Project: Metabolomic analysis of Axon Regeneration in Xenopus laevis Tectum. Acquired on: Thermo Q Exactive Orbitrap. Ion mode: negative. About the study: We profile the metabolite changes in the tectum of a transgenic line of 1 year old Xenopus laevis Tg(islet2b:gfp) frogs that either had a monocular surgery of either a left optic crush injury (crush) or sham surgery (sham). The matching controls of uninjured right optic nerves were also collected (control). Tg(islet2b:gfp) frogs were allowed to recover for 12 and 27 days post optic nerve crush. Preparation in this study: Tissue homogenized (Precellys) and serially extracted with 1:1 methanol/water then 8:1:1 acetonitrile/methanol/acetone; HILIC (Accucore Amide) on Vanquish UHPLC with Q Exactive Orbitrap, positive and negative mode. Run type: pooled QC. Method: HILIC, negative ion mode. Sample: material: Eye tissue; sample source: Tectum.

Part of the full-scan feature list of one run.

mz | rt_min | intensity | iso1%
91.0024 | 0.06 | 7.4e7 | -
91.0024 | 0.08 | 5.6e7 | -
145.9226 | 0.08 | 1.4e6 | -
91.0024 | 0.13 | 7.4e7 | -
91.0024 | 0.15 | 7.2e7 | -
134.8936 | 0.22 | 6.2e6 | -
116.9274 | 0.24 | 2.9e6 | -
136.8907 | 0.24 | 1.9e6 | -
91.0024 | 0.25 | 6.5e7 | -
91.0024 | 0.29 | 5.2e7 | -
91.0024 | 0.32 | 7.0e7 | -
91.0024 | 0.38 | 6.2e7 | -
115.9196 | 0.39 | 1.1e7 | -
134.8936 | 0.39 | 6.1e6 | -
112.9844 | 0.39 | 2.8e6 | -
145.9226 | 0.39 | 2.0e6 | -
136.8907 | 0.39 | 2.0e6 | -
116.9197 | 0.39 | 1.6e6 | -
186.1030 | 0.41 | 1.5e6 | -
91.0024 | 0.43 | 6.8e7 | -
91.0024 | 0.45 | 6.6e7 | -
115.9196 | 0.46 | 1.1e7 | -
144.9225 | 0.52 | 1.9e7 | 1
115.9196 | 0.52 | 1.4e7 | -
116.9274 | 0.52 | 3.4e6 | -
132.9224 | 0.52 | 1.5e6 | -
112.9845 | 0.53 | 2.5e6 | -
91.0024 | 0.55 | 6.3e7 | -
115.9196 | 0.55 | 9.8e6 | -
91.0024 | 0.59 | 7.4e7 | -
115.9196 | 0.64 | 1.0e7 | -
145.9227 | 0.64 | 1.3e6 | 9
327.2333 | 0.67 | 1.4e6 | -
92.0059 | 0.67 | 1.2e6 | -
186.1031 | 0.69 | 1.3e6 | -
144.9225 | 0.71 | 1.1e7 | 1
115.9196 | 0.71 | 8.9e6 | -
91.0024 | 0.74 | 6.5e7 | -
112.9845 | 0.74 | 3.9e6 | -
172.0872 | 0.76 | 7.6e7 | -
214.1347 | 0.76 | 2.3e6 | -
200.1189 | 0.76 | 1.9e6 | -
186.1031 | 0.76 | 1.7e6 | -
91.0024 | 0.81 | 7.1e7 | 0
92.0058 | 0.81 | 1.6e6 | -
112.9844 | 0.85 | 2.4e7 | -
134.8936 | 0.85 | 1.5e7 | -
136.8907 | 0.87 | 9.9e6 | -
421.2271 | 0.87 | 7.4e6 | 20
325.1846 | 0.87 | 5.6e6 | 19
311.1690 | 0.87 | 3.8e6 | 20
327.2333 | 0.87 | 3.5e6 | 22
265.1482 | 0.87 | 3.3e6 | 13
148.0065 | 0.87 | 2.7e6 | 5
157.9001 | 0.87 | 2.2e6 | -
339.2332 | 0.87 | 2.1e6 | 22
339.2002 | 0.87 | 1.7e6 | 21
297.1532 | 0.87 | 1.5e6 | 16
186.1031 | 0.87 | 1.4e6 | -
165.0004 | 0.87 | 1.4e6 | -
303.2333 | 0.87 | 1.3e6 | 16
208.0644 | 0.87 | 1.2e6 | -
91.0024 | 0.88 | 6.4e7 | -
115.9196 | 0.88 | 4.9e6 | -
134.8938 | 0.92 | 2.5e7 | 0
186.1032 | 0.94 | 1.6e6 | -
197.8075 | 0.95 | 5.2e7 | 2
134.8936 | 0.95 | 4.9e7 | 0
195.8104 | 0.95 | 4.0e7 | 2
144.9226 | 0.95 | 1.0e7 | -
135.8938 | 0.95 | 5.1e6 | 5
201.8016 | 0.95 | 4.8e6 | 2
116.9274 | 0.95 | 4.7e6 | -
212.9106 | 0.95 | 2.8e6 | 2
153.8678 | 0.95 | 2.5e6 | -
193.8151 | 0.95 | 2.3e6 | -
132.8992 | 0.95 | 2.2e6 | -
255.8223 | 0.95 | 2.1e6 | -
257.8194 | 0.95 | 2.0e6 | -
297.7335 | 0.95 | 1.8e6 | 13
171.8313 | 0.95 | 1.6e6 | -
155.8648 | 0.95 | 1.6e6 | -
295.7363 | 0.95 | 1.4e6 | 12
398.2810 | 0.95 | 1.3e6 | 15
167.8360 | 0.97 | 5.0e6 | -
169.8329 | 0.97 | 3.9e6 | -
132.8669 | 0.97 | 1.5e6 | -
112.9844 | 0.99 | 6.5e7 | 2
286.0812 | 0.99 | 8.2e6 | -
226.9783 | 0.99 | 3.4e6 | 4
68.9944 | 0.99 | 1.4e6 | -
186.1031 | 0.99 | 1.3e6 | -
91.0024 | 1.02 | 6.5e7 | -
112.9845 | 1.04 | 5.3e7 | -
91.0024 | 1.06 | 6.2e7 | -
112.9844 | 1.09 | 4.8e7 | 0
134.8936 | 1.09 | 2.5e7 | -
193.8151 | 1.09 | 1.4e6 | -
132.8992 | 1.09 | 1.3e6 | -
91.0024 | 1.11 | 6.2e7 | -
91.0024 | 1.18 | 6.6e7 | 2
112.9844 | 1.20 | 4.5e7 | -
91.0024 | 1.21 | 5.3e7 | 2
255.8222 | 1.23 | 1.6e6 | -
193.8151 | 1.23 | 1.6e6 | -
257.8193 | 1.23 | 1.6e6 | -
186.1031 | 1.23 | 1.6e6 | -
155.8648 | 1.23 | 1.3e6 | -
115.9196 | 1.25 | 5.6e6 | -
114.0163 | 1.27 | 8.2e6 | -
91.0024 | 1.30 | 6.4e7 | -
111.0189 | 1.30 | 1.8e6 | -
172.0872 | 1.37 | 6.9e7 | -
91.0024 | 1.37 | 5.8e7 | -
112.9844 | 1.37 | 3.1e7 | -
134.8936 | 1.37 | 1.5e7 | -
136.8908 | 1.37 | 5.0e6 | -
116.9274 | 1.37 | 2.8e6 | -
193.8151 | 1.37 | 1.5e6 | -
153.8677 | 1.37 | 1.3e6 | -
114.0163 | 1.39 | 1.8e7 | -
114.0163 | 1.41 | 1.8e7 | -
235.0836 | 1.41 | 2.4e6 | 11
111.0189 | 1.44 | 2.9e6 | -
91.0024 | 1.48 | 7.3e7 | -
115.9196 | 1.49 | 6.1e6 | -
114.0163 | 1.51 | 2.4e7 | 3
111.0189 | 1.51 | 3.5e6 | 4
134.8937 | 1.56 | 6.6e6 | -
91.0024 | 1.58 | 6.3e7 | -
172.0872 | 1.60 | 5.7e7 | -
144.9225 | 1.60 | 9.3e6 | -
115.9196 | 1.60 | 8.2e6 | -
116.9274 | 1.60 | 2.8e6 | -
91.0024 | 1.62 | 6.5e7 | 2
114.0162 | 1.62 | 1.9e7 | -
144.9225 | 1.65 | 7.2e6 | -
114.0163 | 1.67 | 2.4e7 | -
193.8151 | 1.70 | 1.4e6 | -
135.8938 | 1.70 | 1.3e6 | -
153.8677 | 1.70 | 1.3e6 | -
91.0024 | 1.72 | 5.9e7 | -
91.0024 | 1.74 | 5.6e7 | -
172.0872 | 1.76 | 7.6e7 | -
91.0024 | 1.76 | 5.1e7 | -
134.8936 | 1.76 | 1.2e7 | -
112.9844 | 1.76 | 1.2e7 | -
115.9196 | 1.76 | 7.1e6 | -
136.8907 | 1.76 | 3.8e6 | -
167.8360 | 1.76 | 1.7e6 | -
186.1031 | 1.76 | 1.6e6 | -
145.9227 | 1.76 | 1.3e6 | -
134.8937 | 1.81 | 1.1e7 | -
186.1031 | 1.81 | 1.6e6 | -
91.0024 | 1.82 | 5.7e7 | -
112.9845 | 1.82 | 1.4e7 | -
114.0163 | 1.82 | 1.2e7 | -
91.0024 | 1.84 | 5.8e7 | -
91.0024 | 1.86 | 4.7e7 | 3
114.0163 | 1.86 | 1.4e7 | -
91.0024 | 1.89 | 6.6e7 | 2
144.9225 | 1.91 | 7.0e6 | -
186.1031 | 1.91 | 1.3e6 | -
115.9195 | 1.98 | 2.3e6 | -
134.0462 | 2.02 | 7.9e6 | -
134.8937 | 2.05 | 8.1e6 | -
112.9845 | 2.05 | 7.4e6 | -
136.8907 | 2.05 | 2.6e6 | -
241.7578 | 2.05 | 1.9e6 | -
243.7552 | 2.05 | 1.4e6 | 2
239.7603 | 2.05 | 1.3e6 | 3
115.9196 | 2.12 | 7.7e6 | -
134.0462 | 2.14 | 9.9e6 | -
91.0024 | 2.16 | 5.2e7 | -
91.0024 | 2.17 | 5.5e7 | -
91.0024 | 2.21 | 6.4e7 | -
144.9225 | 2.21 | 8.8e6 | -
114.0163 | 2.21 | 6.3e6 | 3
115.9196 | 2.26 | 9.1e6 | -
134.0463 | 2.26 | 7.8e6 | -
172.0872 | 2.28 | 7.9e7 | -
134.8937 | 2.28 | 8.2e6 | -
136.8907 | 2.28 | 2.6e6 | -
214.1347 | 2.28 | 2.3e6 | -
116.9274 | 2.28 | 2.3e6 | -
200.1189 | 2.28 | 2.1e6 | -
186.1031 | 2.28 | 1.7e6 | 12
114.0164 | 2.33 | 5.7e6 | 3
91.0024 | 2.35 | 5.9e7 | -
91.0024 | 2.40 | 6.3e7 | -
135.0302 | 2.40 | 1.8e7 | -
115.9196 | 2.40 | 5.8e6 | -
114.0164 | 2.40 | 4.7e6 | 4
91.0024 | 2.44 | 6.1e7 | -
115.9197 | 2.44 | 2.4e6 | -
91.0024 | 2.47 | 6.3e7 | -
91.0024 | 2.49 | 5.7e7 | -
135.0302 | 2.49 | 2.9e7 | -
134.0463 | 2.49 | 3.1e6 | -
115.9196 | 2.51 | 6.1e6 | -
112.9845 | 2.51 | 6.0e6 | -
91.0024 | 2.52 | 5.8e7 | -
186.1031 | 2.52 | 1.6e6 | -
82.9529 | 2.58 | 1.3e6 | -
91.0024 | 2.59 | 6.4e7 | -
144.9225 | 2.61 | 1.1e7 | 1
136.8907 | 2.61 | 2.6e6 | -
115.9196 | 2.63 | 9.6e6 | -
116.9274 | 2.63 | 2.4e6 | -
114.0163 | 2.64 | 4.6e6 | -
135.0302 | 2.66 | 3.4e7 | 5
171.0072 | 2.66 | 2.4e6 | 6
82.9529 | 2.66 | 1.5e6 | -
181.0361 | 2.66 | 1.2e6 | 7
114.0163 | 2.70 | 3.9e6 | 4
91.0024 | 2.71 | 6.3e7 | -
112.9845 | 2.75 | 7.1e6 | -
136.8908 | 2.75 | 2.5e6 | -
112.9845 | 2.78 | 4.1e6 | -
172.0872 | 2.82 | 8.1e7 | -
134.8937 | 2.82 | 7.0e6 | -
200.1189 | 2.82 | 2.0e6 | -
82.9529 | 2.84 | 1.6e6 | -
91.0024 | 2.87 | 6.0e7 | -
115.9196 | 2.87 | 8.1e6 | -
136.8907 | 2.87 | 2.1e6 | -
186.1031 | 2.89 | 1.7e6 | -
144.9225 | 2.92 | 7.4e6 | -
115.9196 | 2.92 | 6.6e6 | -
91.0024 | 2.96 | 5.4e7 | -
112.9845 | 2.98 | 5.4e6 | -
91.0024 | 3.01 | 5.6e7 | 2
114.0163 | 3.01 | 3.3e6 | 3
116.9274 | 3.03 | 1.5e6 | -
172.0872 | 3.06 | 7.9e7 | 11
151.0252 | 3.06 | 8.7e6 | 5
214.1346 | 3.06 | 2.5e6 | 13
91.0024 | 3.08 | 6.1e7 | -
199.8045 | 3.08 | 6.6e6 | 2
186.1031 | 3.08 | 1.8e6 | 11
115.9196 | 3.10 | 3.2e6 | -
134.8937 | 3.10 | 1.4e6 | -
91.0024 | 3.15 | 5.3e7 | 2
115.9196 | 3.15 | 3.3e6 | -
186.1031 | 3.15 | 1.9e6 | -
91.0024 | 3.27 | 5.1e7 | -
115.9196 | 3.27 | 3.1e6 | -
116.9274 | 3.27 | 1.5e6 | -
214.1346 | 3.33 | 1.9e6 | -
116.9274 | 3.33 | 1.3e6 | -
91.0024 | 3.34 | 4.9e7 | -
91.0024 | 3.36 | 5.7e7 | -
91.0024 | 3.38 | 5.0e7 | -
91.0024 | 3.43 | 5.5e7 | -
114.0164 | 3.43 | 2.4e6 | -
186.1031 | 3.43 | 1.8e6 | -
116.9275 | 3.43 | 1.3e6 | -
91.0024 | 3.48 | 5.4e7 | -
91.0024 | 3.55 | 5.6e7 | -
112.9845 | 3.57 | 4.1e6 | -
134.8937 | 3.57 | 1.5e6 | -
197.8074 | 3.59 | 1.5e7 | -
199.8045 | 3.59 | 7.4e6 | -
91.0024 | 3.66 | 5.5e7 | -
112.9845 | 3.67 | 3.5e6 | -
114.0163 | 3.67 | 2.3e6 | -
134.8937 | 3.67 | 1.4e6 | -
524.2787 | 3.71 | 2.1e6 | 29
91.0024 | 3.74 | 5.2e7 | -
91.0024 | 3.83 | 5.8e7 | -
186.1031 | 3.83 | 1.7e6 | 13
115.9196 | 3.85 | 2.6e6 | -
200.1189 | 3.85 | 2.1e6 | -
172.0872 | 3.87 | 7.8e7 | -
112.9845 | 3.87 | 3.7e6 | -
214.1347 | 3.87 | 2.2e6 | -
91.0024 | 3.90 | 5.8e7 | -
114.0163 | 3.92 | 2.1e6 | -
91.0024 | 3.95 | 5.5e7 | -
91.0024 | 4.01 | 5.7e7 | -
136.8907 | 4.02 | 1.4e6 | -
91.0024 | 4.06 | 5.0e7 | -
195.8104 | 4.06 | 1.3e7 | -
91.0024 | 4.08 | 5.8e7 | -
144.9225 | 4.08 | 4.5e6 | -
115.9196 | 4.09 | 3.2e6 | -
200.1189 | 4.09 | 1.6e6 | -
194.1029 | 4.13 | 1.8e6 | -
197.8074 | 4.15 | 4.9e7 | -
195.8104 | 4.15 | 3.8e7 | 2
144.9225 | 4.15 | 7.3e6 | -
257.8193 | 4.15 | 4.6e6 | -
255.8222 | 4.15 | 4.5e6 | -
136.8908 | 4.15 | 4.1e6 | -
193.8151 | 4.15 | 2.1e6 | -
167.8360 | 4.15 | 1.9e6 | -
186.1031 | 4.15 | 1.6e6 | -
259.8164 | 4.15 | 1.5e6 | -
135.8938 | 4.15 | 1.5e6 | 5
169.8328 | 4.15 | 1.4e6 | -
286.0812 | 4.15 | 1.3e6 | 16
134.8937 | 4.16 | 1.3e7 | -
208.0643 | 4.16 | 4.2e6 | 13
159.8444 | 4.16 | 1.9e6 | -
161.8414 | 4.16 | 1.8e6 | -
153.8678 | 4.20 | 3.1e6 | -
155.8648 | 4.20 | 2.1e6 | -
91.0024 | 4.29 | 5.9e7 | -
91.0024 | 4.34 | 6.2e7 | 1
197.8075 | 4.35 | 5.3e7 | 2
194.1030 | 4.35 | 3.7e6 | 7
193.8151 | 4.35 | 2.5e6 | -
160.8412 | 4.35 | 1.4e6 | -
116.9274 | 4.35 | 1.3e6 | -
186.1031 | 4.35 | 1.2e6 | -
91.0024 | 4.39 | 4.9e7 | 2
91.0024 | 4.41 | 6.0e7 | -
91.0024 | 4.42 | 5.5e7 | -
134.8939 | 4.42 | 4.2e6 | -
91.0024 | 4.46 | 5.9e7 | -
91.0024 | 4.49 | 6.0e7 | -
115.9197 | 4.56 | 4.0e6 | -
193.8152 | 4.56 | 2.2e6 | -
135.8938 | 4.58 | 1.7e6 | -
115.9196 | 4.60 | 5.6e6 | -
197.8075 | 4.65 | 5.7e7 | -
195.8105 | 4.65 | 4.5e7 | -
199.8045 | 4.65 | 2.7e7 | -
134.8937 | 4.65 | 1.9e7 | -
201.8016 | 4.65 | 5.4e6 | -
112.9845 | 4.65 | 2.7e6 | -
153.8678 | 4.65 | 2.7e6 | -
193.8151 | 4.65 | 2.6e6 | -
155.8648 | 4.65 | 1.8e6 | -
91.0024 | 4.69 | 5.2e7 | 2
91.0024 | 4.74 | 5.9e7 | -
91.0024 | 4.81 | 5.2e7 | -
115.9197 | 4.88 | 3.9e6 | -
91.0024 | 4.90 | 5.1e7 | -
134.8936 | 4.90 | 2.4e7 | 0
173.0907 | 4.90 | 4.1e6 | -
135.8938 | 4.90 | 2.6e6 | 4
112.9845 | 4.90 | 2.5e6 | -
193.8151 | 4.90 | 2.2e6 | -
115.9196 | 4.91 | 6.9e6 | -
112.9846 | 4.93 | 2.4e6 | -
91.0024 | 4.95 | 6.0e7 | -
116.9275 | 4.95 | 2.1e6 | -
173.0909 | 4.95 | 1.3e6 | -
91.0024 | 4.98 | 5.0e7 | -
116.9275 | 4.98 | 1.8e6 | -
91.0024 | 5.02 | 5.2e7 | -
134.8936 | 5.05 | 2.4e7 | -
136.8908 | 5.05 | 7.5e6 | -
193.8151 | 5.05 | 1.4e6 | -
91.0024 | 5.09 | 4.5e7 | -
172.0873 | 5.12 | 5.2e7 | 10
144.9226 | 5.12 | 1.1e7 | 1
115.9197 | 5.12 | 9.6e6 | -
128.9586 | 5.12 | 5.0e6 | -
112.9845 | 5.12 | 3.4e6 | -
116.9275 | 5.12 | 2.4e6 | -
208.0644 | 5.12 | 2.1e6 | 11
132.9225 | 5.12 | 1.3e6 | -
91.0024 | 5.17 | 5.1e7 | -
128.9585 | 5.21 | 4.7e6 | 2
91.0024 | 5.24 | 4.9e7 | -
115.9197 | 5.28 | 4.4e6 | -
91.0024 | 5.30 | 5.3e7 | -
215.0326 | 5.30 | 1.2e6 | -
115.9196 | 5.31 | 5.9e6 | -
116.9275 | 5.31 | 1.6e6 | -
91.0024 | 5.37 | 5.8e7 | 0
215.0325 | 5.38 | 1.4e6 | -
116.9275 | 5.40 | 1.3e6 | -
136.8908 | 5.42 | 1.8e6 | -
172.0873 | 5.44 | 4.0e7 | -
99.9246 | 5.44 | 2.0e6 | -
208.0644 | 5.45 | 1.4e6 | -
91.0024 | 5.47 | 5.1e7 | -
215.0325 | 5.47 | 2.1e6 | 7
112.9845 | 5.49 | 9.7e6 | -
89.0232 | 5.49 | 2.2e6 | -
128.9586 | 5.56 | 1.7e6 | -
112.9845 | 5.58 | 1.2e7 | -
112.9845 | 5.61 | 1.2e7 | -
89.0232 | 5.61 | 3.0e6 | -
215.0325 | 5.63 | 1.9e6 | -
221.0527 | 5.63 | 1.6e6 | -
179.0555 | 5.63 | 1.3e6 | -
91.0024 | 5.66 | 6.1e7 | -
112.9845 | 5.70 | 1.7e7 | -
89.0232 | 5.70 | 3.3e6 | -
99.9246 | 5.72 | 2.3e6 | -
243.9681 | 5.72 | 1.6e6 | 6
179.0555 | 5.75 | 1.7e6 | 7
231.0816 | 5.75 | 1.7e6 | 1
225.0614 | 5.75 | 1.5e6 | 8
185.0757 | 5.75 | 1.3e6 | -
112.9845 | 5.77 | 1.8e7 | 2
